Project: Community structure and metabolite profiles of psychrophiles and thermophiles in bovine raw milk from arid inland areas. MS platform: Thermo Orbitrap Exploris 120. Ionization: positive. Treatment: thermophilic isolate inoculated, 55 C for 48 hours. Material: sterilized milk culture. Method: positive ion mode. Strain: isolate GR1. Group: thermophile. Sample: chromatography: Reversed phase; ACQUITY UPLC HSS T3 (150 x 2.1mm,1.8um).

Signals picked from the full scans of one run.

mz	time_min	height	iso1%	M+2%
288.2330	5.87	5.3e4	-	-
221.1905	5.87	5.0e4	-	-
744.5454	5.88	1.9e5	-	-
721.4276	5.88	7.1e4	-	-
126.0552	5.88	6.6e4	-	-
345.3567	5.88	6.6e4	-	-
701.4604	5.88	6.4e4	-	-
309.2066	5.88	5.9e4	-	-
616.4642	5.88	5.6e4	-	-
723.4423	5.88	5.3e4	-	-
130.0865	5.88	4.8e4	-	-
104.1072	5.88	4.5e4	-	-
445.7235	5.88	4.3e4	-	-
558.3662	5.88	3.4e5	37	-
439.3903	5.88	1.3e5	-	-
279.2325	5.88	1.3e5	-	-
388.3797	5.88	8.6e4	-	-
611.3926	5.88	6.8e4	-	-
235.1698	5.88	6.3e4	-	-
330.9297	5.88	6.2e4	-	-
401.3458	5.88	4.6e4	-	-
580.3482	5.89	3.1e5	38	-
297.2431	5.89	1.6e5	-	-
633.3744	5.89	6.4e4	-	-
408.3532	5.89	5.7e4	-	-
446.2753	5.89	3.8e4	-	-
423.2001	5.89	2.1e5	17	-
396.3460	5.89	1.1e5	38	-
352.3197	5.89	1.0e5	-	-
412.3798	5.89	9.3e4	-	-
452.2785	5.89	5.4e4	-	-
253.1805	5.89	4.8e4	-	-
281.2956	5.90	1.1e5	-	-
112.5200	5.90	8.3e4	-	-
383.3041	5.90	5.0e4	-	-
251.1279	5.90	4.0e4	-	-
324.1508	5.90	1.8e5	-	-
295.1911	5.90	9.7e4	-	-
315.1211	5.90	8.2e4	-	-
292.2276	5.90	7.7e4	-	-
